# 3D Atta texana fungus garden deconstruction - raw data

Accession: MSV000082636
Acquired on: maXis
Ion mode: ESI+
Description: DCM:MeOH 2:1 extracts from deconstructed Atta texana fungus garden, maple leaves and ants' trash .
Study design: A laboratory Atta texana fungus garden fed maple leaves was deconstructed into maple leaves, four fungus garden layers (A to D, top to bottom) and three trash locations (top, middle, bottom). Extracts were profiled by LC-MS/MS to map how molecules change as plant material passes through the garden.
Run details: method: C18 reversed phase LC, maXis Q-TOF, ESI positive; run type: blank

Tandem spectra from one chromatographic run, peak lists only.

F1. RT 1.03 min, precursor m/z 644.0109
199.0002 / 4
359.4412 / 4
488.8059 / 6
538.0192 / 4
540.0079 / 4
558.0151 / 4
602.0192 / 26
603.0253 / 7
614.7159 / 4
641.0055 / 4
641.5062 / 4
644.0162 / 100

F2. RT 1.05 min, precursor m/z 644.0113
165.1592 / 4
193.0085 / 4
263.9364 / 6
276.9500 / 4
341.2425 / 4
441.2366 / 3
455.9886 / 4
478.9827 / 4
502.9935 / 3
517.9994 / 5
543.0123 / 4
555.1917 / 4
582.0105 / 5
583.0335 / 3
602.0227 / 36
602.9769 / 4
639.9844 / 11
644.0102 / 100

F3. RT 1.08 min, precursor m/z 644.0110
134.9998 / 4
158.9633 / 4
167.9355 / 5
201.1655 / 4
215.1770 / 4
331.9451 / 3
338.9283 / 4
377.9911 / 5
389.1967 / 4
412.0873 / 4
427.9452 / 5
455.9752 / 7
478.9635 / 5
521.9957 / 3
602.0273 / 26
617.9648 / 3
639.9771 / 5
644.0098 / 100

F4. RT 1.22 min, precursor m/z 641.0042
168.0020 / 16
176.0685 / 9
270.3246 / 10
323.2254 / 12
331.2377 / 10
338.2014 / 10
437.9839 / 17
453.0352 / 9
489.2597 / 13
542.0087 / 13
602.0259 / 100
603.0291 / 24
622.0187 / 13
641.0060 / 20

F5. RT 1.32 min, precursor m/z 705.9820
175.0322 / 7
259.9961 / 6
294.9917 / 8
315.9991 / 8
324.7971 / 6
558.0276 / 9
582.0203 / 7
602.0247 / 67
603.0229 / 10
622.0283 / 84
623.0212 / 7
623.0646 / 6
644.0057 / 100
645.0104 / 21
683.9539 / 7
685.9645 / 7
690.0078 / 8
705.9811 / 40

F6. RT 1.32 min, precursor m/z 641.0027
228.9769 / 5
254.1493 / 5
270.9691 / 9
272.0494 / 7
273.0226 / 5
312.9749 / 5
331.2158 / 6
364.2630 / 6
413.2614 / 6
435.0584 / 5
484.8732 / 5
497.9988 / 5
511.2685 / 6
518.0118 / 5
582.0176 / 5
602.0244 / 100
603.0307 / 14
641.0038 / 11

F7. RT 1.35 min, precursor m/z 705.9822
229.0669 / 5
243.0731 / 5
274.0632 / 6
334.2104 / 5
353.0046 / 5
435.1410 / 6
518.0114 / 6
562.0038 / 9
582.0399 / 5
602.0187 / 41
603.0350 / 8
622.0272 / 100
623.0389 / 10
644.0127 / 84
645.0200 / 22
685.9832 / 9
701.0043 / 6
705.9816 / 60

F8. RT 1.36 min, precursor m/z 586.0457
125.9964 / 4
172.1146 / 4
184.9881 / 5
201.0507 / 4
208.9571 / 5
285.0285 / 4
298.9126 / 6
309.9442 / 5
393.9655 / 5
411.9790 / 5
455.9877 / 16
475.9913 / 24
494.0005 / 9
496.0089 / 6
558.0165 / 100
559.0130 / 12
565.2938 / 4
586.0474 / 25

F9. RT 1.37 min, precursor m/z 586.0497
169.0289 / 7
186.9693 / 6
191.0322 / 7
206.9701 / 5
225.9324 / 5
243.9442 / 6
269.9393 / 5
318.0293 / 6
342.2411 / 6
349.9612 / 10
393.9677 / 14
413.9762 / 18
455.9863 / 12
476.0011 / 21
494.0010 / 10
558.0191 / 100
559.0302 / 13
586.0481 / 31

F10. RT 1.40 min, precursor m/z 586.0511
153.0208 / 7
224.9796 / 9
230.9447 / 9
232.8434 / 6
245.9900 / 7
290.9274 / 8
297.8814 / 9
351.9566 / 10
393.9445 / 8
393.9771 / 12
413.9807 / 8
455.9893 / 8
475.9883 / 20
495.9999 / 11
500.2350 / 7
558.0168 / 100
559.0261 / 15
586.0491 / 28

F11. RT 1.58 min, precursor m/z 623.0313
289.9417 / 7
291.9369 / 4
331.9521 / 11
351.9597 / 9
353.9543 / 5
373.9630 / 5
393.9698 / 21
413.9763 / 14
415.9714 / 14
455.9863 / 21
457.9826 / 5
475.9927 / 23
477.9891 / 38
478.9875 / 4
540.0061 / 100
541.0078 / 11
558.0167 / 34
623.0325 / 100

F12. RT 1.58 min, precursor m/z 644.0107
176.0643 / 5
253.1192 / 6
282.8525 / 5
315.1904 / 5
317.0822 / 5
327.9388 / 4
360.1005 / 4
431.9181 / 4
434.1047 / 5
455.9769 / 5
521.9940 / 5
543.0258 / 6
579.9737 / 5
582.0054 / 5
602.0226 / 21
604.0614 / 5
639.9464 / 8
644.0135 / 100

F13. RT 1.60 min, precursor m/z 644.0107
108.0783 / 4
171.9524 / 4
176.0298 / 3
186.9530 / 3
372.1749 / 3
373.9571 / 4
394.8644 / 5
461.1065 / 5
469.3153 / 4
518.0150 / 3
531.0660 / 4
540.0052 / 4
582.0045 / 4
602.0199 / 24
604.0284 / 4
639.9539 / 5
642.0193 / 4
644.0103 / 100

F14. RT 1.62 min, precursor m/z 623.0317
289.9414 / 6
290.9263 / 4
331.9522 / 12
351.9585 / 9
353.9544 / 5
373.9631 / 4
393.9702 / 23
413.9751 / 15
415.9710 / 14
455.9866 / 21
457.9826 / 6
475.9924 / 23
477.9885 / 39
540.0051 / 100
541.0079 / 11
558.0162 / 34
559.0190 / 4
623.0315 / 99

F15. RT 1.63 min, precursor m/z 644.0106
149.0056 / 5
197.1235 / 4
221.9919 / 4
225.0388 / 4
264.9546 / 4
305.2224 / 4
318.9132 / 4
374.9536 / 5
405.2491 / 5
433.4047 / 4
455.9871 / 6
517.9979 / 5
561.9983 / 4
602.0198 / 15
602.2653 / 4
603.0215 / 7
604.0178 / 4
644.0106 / 100

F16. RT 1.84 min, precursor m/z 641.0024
295.0070 / 8
303.0566 / 8
345.1360 / 9
442.8511 / 9
602.0238 / 100
603.0052 / 8
641.0105 / 23

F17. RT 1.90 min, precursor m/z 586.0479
140.0576 / 7
151.1100 / 6
189.0056 / 7
250.9718 / 7
253.9968 / 7
304.0305 / 7
307.9633 / 9
309.9477 / 7
349.9637 / 8
393.9689 / 13
413.9757 / 21
455.9845 / 8
475.9960 / 13
494.0001 / 10
519.0283 / 7
558.0110 / 100
559.0267 / 8
586.0498 / 19

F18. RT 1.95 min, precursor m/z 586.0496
123.9958 / 8
125.9894 / 8
168.0023 / 7
209.9472 / 8
243.0983 / 7
285.9578 / 10
288.9366 / 8
311.9543 / 9
329.9584 / 13
393.9678 / 8
413.9705 / 8
433.9718 / 7
455.9674 / 10
456.0002 / 19
475.9910 / 23
558.0129 / 100
559.0255 / 14
586.0505 / 32

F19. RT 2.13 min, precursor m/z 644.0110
163.0246 / 3
206.0410 / 3
227.0867 / 3
228.1375 / 3
250.9358 / 3
349.1649 / 4
367.9355 / 4
389.2091 / 4
391.9850 / 3
392.2712 / 3
424.8746 / 3
436.8632 / 3
518.0016 / 7
602.0252 / 21
619.9571 / 3
639.9769 / 3
644.0111 / 100

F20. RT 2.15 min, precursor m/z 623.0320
269.9364 / 5
289.9407 / 7
331.9522 / 12
351.9587 / 9
353.9555 / 6
393.9690 / 24
413.9748 / 15
415.9712 / 14
455.9861 / 20
457.9816 / 6
475.9936 / 23
477.9889 / 39
478.9859 / 5
540.0054 / 100
541.0081 / 11
558.0161 / 36
559.0213 / 5
623.0320 / 98

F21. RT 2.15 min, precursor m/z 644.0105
132.9872 / 4
158.0190 / 4
243.0239 / 4
280.9258 / 5
297.0076 / 4
338.8774 / 4
366.4450 / 4
372.9483 / 3
389.0345 / 4
453.9848 / 4
490.7952 / 4
542.0243 / 3
566.0534 / 3
582.0186 / 4
602.0187 / 14
639.9724 / 4
641.0065 / 3
644.0093 / 100

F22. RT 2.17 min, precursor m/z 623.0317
287.9464 / 4
289.9419 / 6
331.9526 / 11
351.9579 / 8
353.9544 / 6
393.9703 / 22
413.9760 / 14
415.9715 / 14
455.9863 / 21
457.9832 / 6
475.9933 / 22
477.9892 / 37
478.9874 / 4
540.0060 / 96
541.0084 / 12
558.0164 / 32
559.0186 / 5
623.0317 / 100

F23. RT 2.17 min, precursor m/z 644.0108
185.0379 / 4
188.0081 / 5
207.9786 / 4
290.0149 / 4
293.1732 / 4
331.2125 / 4
336.2285 / 5
347.0906 / 6
360.0398 / 4
406.7607 / 7
431.8574 / 4
457.9926 / 5
517.9972 / 10
562.0020 / 4
582.0154 / 10
602.0276 / 35
603.0284 / 9
644.0115 / 100

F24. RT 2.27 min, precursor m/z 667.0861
477.9901 / 4
540.0007 / 11
622.0298 / 100
623.0289 / 16

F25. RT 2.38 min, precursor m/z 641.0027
178.9919 / 8
308.9453 / 9
326.9682 / 6
339.0210 / 8
348.9799 / 10
418.1271 / 7
420.9945 / 8
430.9094 / 7
493.2560 / 6
513.1538 / 6
523.8084 / 7
548.0353 / 7
582.0195 / 11
602.0253 / 100
603.0348 / 19

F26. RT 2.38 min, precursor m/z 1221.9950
175.0346 / 9
254.1415 / 5
256.8260 / 6
262.0564 / 5
288.0825 / 4
475.0189 / 5
549.0245 / 5
643.9977 / 6
803.7222 / 4
1009.7880 / 6
1104.6135 / 5
1168.6138 / 5
1221.9937 / 100

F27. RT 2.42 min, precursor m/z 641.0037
227.0526 / 5
296.9638 / 6
315.0749 / 5
345.8873 / 5
375.0557 / 5
393.9777 / 5
403.0668 / 4
447.9662 / 5
457.9791 / 10
518.0076 / 5
523.3417 / 5
562.0117 / 7
602.0222 / 100
603.0219 / 16
604.0349 / 9
641.0081 / 16

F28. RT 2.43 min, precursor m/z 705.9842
223.0592 / 8
299.0733 / 5
308.9481 / 5
344.8275 / 5
363.0201 / 6
418.9991 / 6
455.9813 / 8
458.9518 / 6
539.9973 / 9
568.0628 / 5
582.0284 / 12
602.0181 / 23
616.1108 / 5
622.0274 / 40
644.0131 / 100
645.0078 / 7
645.0568 / 8
705.9776 / 41

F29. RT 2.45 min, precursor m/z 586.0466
189.0122 / 7
219.0568 / 6
226.0135 / 6
241.0954 / 6
329.9566 / 7
354.2155 / 7
382.9451 / 7
393.9784 / 12
402.8631 / 7
411.9808 / 8
455.9883 / 12
476.0068 / 7
476.9966 / 7
496.0179 / 8
537.9980 / 7
558.0234 / 100
559.0130 / 15
586.0406 / 28

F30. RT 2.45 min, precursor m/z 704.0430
223.0611 / 5
286.9471 / 5
288.0025 / 6
313.2005 / 8
341.2454 / 5
359.0353 / 5
404.0092 / 4
448.2661 / 5
497.9988 / 6
582.0123 / 8
602.0238 / 27
603.0239 / 11
622.0307 / 12
644.0140 / 100
645.0134 / 8
685.9574 / 7

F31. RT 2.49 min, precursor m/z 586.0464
212.9171 / 9
287.9491 / 6
288.9325 / 9
321.8265 / 7
329.9593 / 7
351.9609 / 6
358.0773 / 8
373.9678 / 12
384.8751 / 8
391.9861 / 6
393.9655 / 7
455.9806 / 11
475.9919 / 21
494.0082 / 6
496.0031 / 6
558.0192 / 100
559.0240 / 10
586.0469 / 25

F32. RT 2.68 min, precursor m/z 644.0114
222.0929 / 5
276.1202 / 5
307.1959 / 5
311.9581 / 5
366.9796 / 5
381.0865 / 7
410.9724 / 7
411.0609 / 5
445.1347 / 6
451.8969 / 5
509.5478 / 6
518.0132 / 7
539.9988 / 6
562.0137 / 7
602.0240 / 58
603.0415 / 5
640.2466 / 6
644.0102 / 100

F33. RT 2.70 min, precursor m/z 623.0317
269.9354 / 4
287.9465 / 4
289.9424 / 7
290.9260 / 4
331.9527 / 12
351.9588 / 9
353.9559 / 5
393.9700 / 24
413.9761 / 15
415.9721 / 13
455.9861 / 21
457.9834 / 7
475.9934 / 23
477.9892 / 38
540.0056 / 100
541.0090 / 13
558.0167 / 34
623.0317 / 98

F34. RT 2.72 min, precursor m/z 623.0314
287.9453 / 5
289.9416 / 7
331.9518 / 12
351.9580 / 8
353.9550 / 5
393.9690 / 22
413.9746 / 15
415.9725 / 13
455.9864 / 23
457.9823 / 6
475.9926 / 24
477.9879 / 39
478.9877 / 5
540.0054 / 100
541.0074 / 13
558.0151 / 34
559.0180 / 4
623.0313 / 98

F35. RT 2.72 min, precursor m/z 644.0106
185.9477 / 5
235.1195 / 5
243.9374 / 6
289.9442 / 7
311.9610 / 6
365.9017 / 5
433.0427 / 5
441.0543 / 5
450.8907 / 5
473.9936 / 5
517.9968 / 11
582.0142 / 13
602.0242 / 50
603.0129 / 9
604.0239 / 5
617.9594 / 9
639.9590 / 7
644.0139 / 100

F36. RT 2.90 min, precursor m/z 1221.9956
284.1425 / 6
310.0328 / 8
477.5020 / 5
1221.9907 / 100

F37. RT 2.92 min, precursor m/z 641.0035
184.1494 / 5
211.0748 / 4
267.1068 / 4
275.0322 / 6
314.9449 / 4
331.2191 / 11
374.9157 / 5
415.0066 / 5
509.2953 / 5
518.0044 / 6
521.7488 / 6
562.0367 / 5
582.0198 / 7
602.0227 / 100
603.0229 / 12
617.9849 / 8
622.0388 / 4
641.0029 / 8

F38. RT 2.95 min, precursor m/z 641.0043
125.9935 / 5
128.0634 / 6
164.9279 / 5
303.0038 / 5
309.2101 / 5
349.9551 / 5
393.9697 / 6
441.2971 / 7
451.9117 / 7
539.9922 / 15
541.9980 / 11
562.0120 / 7
582.0049 / 7
602.0261 / 100
603.0295 / 8
604.0145 / 7
637.9795 / 7
640.9999 / 11

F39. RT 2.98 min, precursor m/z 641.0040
171.1107 / 9
209.0782 / 9
287.0604 / 10
305.2434 / 10
308.9388 / 10
330.1706 / 9
359.1031 / 10
378.2343 / 9
392.0793 / 7
399.0533 / 8
442.8210 / 9
460.9834 / 10
503.1189 / 7
538.0219 / 10
577.2752 / 7
581.9922 / 9
602.0231 / 100
603.0204 / 15

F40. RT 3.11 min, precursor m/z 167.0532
96.0410 / 19
97.0624 / 21
103.0520 / 65
104.0528 / 30
110.0550 / 28
111.0899 / 20
115.0014 / 37
120.0794 / 74
121.0753 / 27
133.0080 / 87
139.9976 / 24
150.0490 / 24
151.0241 / 100
153.0240 / 31
167.0513 / 44

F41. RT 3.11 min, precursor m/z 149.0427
95.0628 / 85
103.0518 / 100
107.0538 / 66
115.9988 / 85
133.0101 / 77

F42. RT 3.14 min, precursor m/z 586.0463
142.0067 / 7
169.1358 / 8
191.0222 / 8
231.0935 / 7
268.1349 / 9
297.2473 / 7
309.1760 / 8
331.1871 / 7
338.9879 / 6
372.2406 / 7
413.9763 / 8
444.0782 / 7
455.9892 / 14
540.0197 / 7
558.0167 / 100
559.0231 / 8
584.2845 / 7
586.0432 / 32

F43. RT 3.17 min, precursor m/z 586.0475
173.0946 / 7
205.0291 / 7
209.9765 / 7
220.0450 / 7
263.0857 / 7
293.1239 / 6
307.0762 / 7
309.9644 / 7
331.9460 / 8
393.9687 / 13
455.9988 / 9
473.1848 / 6
475.9809 / 22
539.2601 / 6
539.9933 / 7
558.0148 / 100
559.0189 / 6
586.0549 / 16

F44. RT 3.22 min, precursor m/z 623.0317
269.9365 / 5
289.9421 / 7
331.9534 / 12
351.9594 / 9
353.9550 / 5
393.9698 / 24
395.9658 / 4
413.9763 / 16
415.9713 / 14
455.9869 / 20
457.9832 / 7
475.9932 / 24
477.9893 / 40
478.9895 / 5
540.0060 / 100
541.0090 / 11
558.0172 / 32
623.0337 / 93

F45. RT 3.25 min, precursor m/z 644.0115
146.9958 / 7
228.1366 / 7
234.0619 / 7
245.9365 / 7
269.0653 / 7
287.0750 / 6
372.0746 / 6
391.0979 / 8
391.1853 / 7
443.5320 / 7
522.0289 / 8
540.0296 / 12
582.0278 / 23
602.0242 / 60
603.0241 / 21
604.0340 / 6
619.9113 / 7
644.0112 / 100

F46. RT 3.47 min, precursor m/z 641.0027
160.9973 / 7
207.1374 / 6
237.0358 / 7
249.1406 / 8
296.9930 / 7
335.2096 / 7
392.8414 / 7
410.1733 / 7
464.0794 / 6
476.1858 / 6
484.1948 / 7
497.3419 / 7
500.9949 / 6
562.0037 / 10
581.2875 / 6
582.0208 / 10
602.0253 / 100
603.0322 / 19

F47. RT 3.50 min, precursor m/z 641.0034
165.1236 / 6
241.0790 / 10
259.1145 / 6
276.9207 / 7
287.0897 / 6
359.9631 / 7
469.1695 / 5
500.2878 / 5
539.3066 / 5
540.0043 / 16
541.9875 / 6
557.0146 / 8
582.0328 / 7
601.9632 / 5
602.0227 / 100
622.0493 / 6

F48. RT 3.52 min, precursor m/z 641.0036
169.1293 / 6
196.1314 / 8
209.0762 / 7
249.1316 / 6
300.9892 / 6
303.1134 / 6
332.0223 / 8
373.9792 / 7
385.1379 / 6
467.1307 / 6
539.9984 / 9
546.0724 / 6
582.0245 / 7
584.0303 / 7
602.0225 / 100
603.0307 / 19
622.0193 / 6
641.0015 / 18

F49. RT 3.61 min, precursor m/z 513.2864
120.0798 / 12
148.0627 / 13
167.1175 / 9
171.1481 / 45
172.1469 / 11
181.0980 / 8
209.0901 / 17
217.1303 / 12
227.1027 / 16
242.1448 / 8
245.1130 / 100
246.1149 / 32
342.1790 / 43
455.2689 / 27
456.2691 / 20
472.2977 / 13
473.2813 / 11
486.2704 / 10

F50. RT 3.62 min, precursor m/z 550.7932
120.0785 / 7
183.1476 / 13
213.0954 / 9
217.1310 / 7
218.1413 / 6
223.0606 / 9
230.1111 / 100
233.1246 / 6
235.1412 / 10
240.1688 / 11
241.1829 / 9
245.1257 / 6
263.1384 / 8
337.2186 / 35
354.2291 / 6
365.2170 / 10
367.2198 / 6
548.0554 / 12

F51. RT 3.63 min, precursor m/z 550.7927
136.0734 / 10
155.0776 / 9
176.0669 / 7
213.0829 / 9
217.1360 / 15
225.1130 / 6
230.1115 / 100
231.1198 / 7
235.1409 / 16
240.1662 / 8
245.1268 / 7
263.1395 / 9
277.0838 / 8
337.2193 / 39
359.2545 / 7
399.1966 / 7
407.2007 / 6
548.0496 / 10

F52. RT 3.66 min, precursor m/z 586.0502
103.0041 / 8
151.0015 / 8
195.1118 / 6
205.1179 / 7
237.0248 / 11
289.1048 / 8
289.9448 / 12
299.9890 / 6
314.0460 / 8
393.9634 / 11
415.1263 / 7
455.9838 / 8
456.2146 / 7
476.0017 / 26
542.0045 / 7
558.0161 / 100
559.0063 / 8
586.0480 / 49

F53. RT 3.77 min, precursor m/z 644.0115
99.9858 / 8
229.1538 / 5
273.1111 / 7
347.0229 / 7
359.2536 / 6
391.9715 / 7
407.1950 / 6
407.9474 / 6
435.9923 / 6
469.1438 / 6
518.0021 / 15
521.9969 / 7
539.9931 / 8
540.9752 / 5
602.0245 / 38
603.0233 / 10
604.0328 / 8
644.0107 / 100

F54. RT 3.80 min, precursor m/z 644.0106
102.0562 / 6
131.9738 / 6
206.9646 / 6
229.1666 / 7
238.1215 / 6
251.1554 / 5
275.0590 / 7
291.9436 / 6
303.0399 / 10
352.1178 / 6
359.2525 / 6
363.9882 / 6
364.2794 / 6
364.9786 / 8
521.9987 / 9
540.0060 / 7
602.0228 / 49
644.0091 / 100

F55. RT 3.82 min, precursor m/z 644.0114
145.9985 / 7
184.0290 / 8
209.9666 / 6
210.0298 / 6
259.0219 / 6
285.0581 / 7
307.9794 / 8
331.2250 / 8
332.9553 / 6
338.9562 / 6
394.9493 / 7
395.2150 / 8
415.9774 / 6
416.9695 / 7
455.9781 / 8
526.2794 / 7
602.0242 / 43
644.0101 / 100

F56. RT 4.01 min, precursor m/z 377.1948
95.0481 / 3
107.0483 / 11
108.0530 / 3
135.0785 / 100
136.0803 / 8
147.0357 / 2
161.0955 / 6
191.1037 / 4
193.0407 / 3
203.1154 / 3
209.1125 / 26
210.1110 / 7
228.0694 / 3
254.1383 / 3
254.9199 / 3
324.1426 / 3
331.2149 / 8
375.1424 / 3

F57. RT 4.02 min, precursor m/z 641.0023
132.9879 / 22
139.0878 / 14
161.1285 / 18
176.0636 / 20
185.1297 / 14
211.0992 / 17
258.0766 / 15
279.0414 / 13
313.2629 / 19
334.9867 / 15
349.1783 / 16
386.9751 / 14
494.9730 / 15
545.0875 / 16
602.0285 / 100
603.0214 / 22
612.1840 / 17
641.0039 / 35

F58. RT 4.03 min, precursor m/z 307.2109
103.0523 / 9
121.0123 / 6
137.0915 / 10
151.0699 / 7
153.0029 / 16
155.0169 / 26
155.0825 / 9
156.0163 / 11
171.0119 / 100
172.0119 / 15
172.1228 / 6
173.0140 / 12
184.1109 / 7
187.0237 / 7
239.0772 / 7
239.1185 / 8
255.0883 / 7
305.1527 / 9

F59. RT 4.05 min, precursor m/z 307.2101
94.9008 / 6
121.0119 / 8
155.0167 / 27
156.0056 / 7
156.0242 / 8
165.0921 / 7
171.0146 / 100
172.0102 / 12
173.0089 / 14
186.0453 / 6
189.0271 / 6
194.0264 / 10
196.0545 / 6
202.9630 / 12
205.0034 / 6
216.0553 / 6
229.1907 / 6
256.0978 / 9

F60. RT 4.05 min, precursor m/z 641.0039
118.9619 / 9
160.9790 / 8
175.1198 / 7
212.9048 / 6
220.0672 / 7
270.9858 / 6
277.0901 / 8
308.0090 / 6
331.9500 / 6
381.0339 / 6
477.9890 / 8
504.6652 / 9
539.9987 / 7
555.0082 / 6
582.0162 / 6
586.0323 / 7
602.0237 / 100
635.0474 / 7

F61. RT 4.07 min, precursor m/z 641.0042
191.0108 / 11
200.1762 / 13
238.1160 / 11
254.9029 / 11
296.1034 / 12
419.2688 / 13
444.2666 / 13
455.9620 / 14
483.2960 / 14
512.0153 / 11
540.0253 / 19
562.0137 / 13
562.9999 / 12
582.0129 / 14
585.0870 / 12
602.0256 / 100
605.0431 / 12
639.3541 / 14

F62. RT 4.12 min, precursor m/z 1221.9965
293.1334 / 7
699.0351 / 5
977.9344 / 7
1030.8738 / 5
1065.1332 / 6
1221.9963 / 100

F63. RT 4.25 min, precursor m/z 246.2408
102.0895 / 6
106.0831 / 13
120.0784 / 2
125.0704 / 3
141.0756 / 1
148.0851 / 1
153.1035 / 1
154.0767 / 2
168.9915 / 2
174.1084 / 1
175.0013 / 1
184.2039 / 5
185.2023 / 1
187.0308 / 1
202.2125 / 5
228.2299 / 20
229.2327 / 5
246.2406 / 100

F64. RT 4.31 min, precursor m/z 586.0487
142.9446 / 7
181.0103 / 8
244.9615 / 8
271.9789 / 8
287.0496 / 8
287.9479 / 10
340.9626 / 7
373.2599 / 10
409.1660 / 8
413.9724 / 11
451.0332 / 9
451.8133 / 8
455.9798 / 12
475.9881 / 15
476.0233 / 8
558.0142 / 100
559.0211 / 13
586.0512 / 23

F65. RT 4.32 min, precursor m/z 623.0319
287.9450 / 5
289.9412 / 7
329.9567 / 4
331.9528 / 11
351.9591 / 9
353.9543 / 6
393.9695 / 22
413.9752 / 16
415.9716 / 14
455.9865 / 19
457.9823 / 6
475.9930 / 24
477.9890 / 38
478.9874 / 6
540.0054 / 100
541.0076 / 10
558.0156 / 32
623.0319 / 96

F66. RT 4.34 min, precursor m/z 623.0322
269.9362 / 4
287.9478 / 4
289.9420 / 7
331.9527 / 12
351.9596 / 10
353.9555 / 5
393.9696 / 22
413.9764 / 14
415.9731 / 14
455.9876 / 20
457.9837 / 7
475.9926 / 23
477.9889 / 38
478.9893 / 4
540.0054 / 100
541.0079 / 13
558.0159 / 33
623.0318 / 97

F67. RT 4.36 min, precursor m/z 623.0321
287.9460 / 5
289.9420 / 8
329.9562 / 4
331.9524 / 12
351.9592 / 9
393.9695 / 24
395.9680 / 5
413.9760 / 15
415.9723 / 14
455.9864 / 21
457.9833 / 6
475.9928 / 25
477.9894 / 40
478.9872 / 5
540.0060 / 100
541.0092 / 12
558.0172 / 34
623.0313 / 95

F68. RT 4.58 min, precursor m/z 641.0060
109.0587 / 16
176.0628 / 17
193.0166 / 15
209.1124 / 19
245.0227 / 20
247.0189 / 18
331.2184 / 16
359.1285 / 18
437.3249 / 18
475.0069 / 18
498.9850 / 17
534.1460 / 27
598.2356 / 24
599.0552 / 18
602.0142 / 100
603.0209 / 35
637.9894 / 17
641.0139 / 27

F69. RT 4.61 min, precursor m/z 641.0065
115.0727 / 20
116.9225 / 18
195.0401 / 18
237.0748 / 16
244.8684 / 16
291.1489 / 31
298.9851 / 19
311.1237 / 19
321.2341 / 19
403.0577 / 18
443.2512 / 17
503.1656 / 16
578.9768 / 16
582.0111 / 23
602.0220 / 100
603.0225 / 28
619.9739 / 21
641.0142 / 24

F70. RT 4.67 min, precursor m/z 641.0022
140.0688 / 13
163.0768 / 12
197.0279 / 14
222.0834 / 13
230.1633 / 14
250.1774 / 33
263.1720 / 11
280.2308 / 13
299.1327 / 11
309.1455 / 15
310.1256 / 11
337.9612 / 11
358.2448 / 14
379.3257 / 11
489.0284 / 13
547.0668 / 12
578.9567 / 11
602.0195 / 100

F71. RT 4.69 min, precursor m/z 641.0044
132.1013 / 20
199.1745 / 17
205.1259 / 22
208.0706 / 17
239.2497 / 21
248.0138 / 19
270.0938 / 17
277.1569 / 25
322.0282 / 16
368.9471 / 23
406.1535 / 20
465.8350 / 16
469.0841 / 18
496.9939 / 23
518.9969 / 19
602.0331 / 100
603.0170 / 21
640.9979 / 53

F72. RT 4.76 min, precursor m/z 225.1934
96.9954 / 48
100.1129 / 43
122.0596 / 43
123.0766 / 40
132.0405 / 48
143.1157 / 53
145.9317 / 39
157.0779 / 59
160.9148 / 43
162.9671 / 44
164.0345 / 45
164.9790 / 43
181.0774 / 43
207.9830 / 43
209.0107 / 72
209.0333 / 58
209.0887 / 44
225.1945 / 100

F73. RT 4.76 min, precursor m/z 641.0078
98.9816 / 10
111.1196 / 10
133.9659 / 9
241.1391 / 9
378.9820 / 8
384.1792 / 9
450.2311 / 10
527.2396 / 10
561.9997 / 10
567.0146 / 11
569.2795 / 9
582.0421 / 11
600.2380 / 8
602.0172 / 100
603.0145 / 9
641.0109 / 16

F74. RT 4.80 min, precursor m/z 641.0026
133.0896 / 17
148.9943 / 20
219.1551 / 18
251.0963 / 25
328.9817 / 16
380.0403 / 25
407.4781 / 16
517.1481 / 19
529.2402 / 22
542.0002 / 21
578.3557 / 16
602.0166 / 100
603.0433 / 20
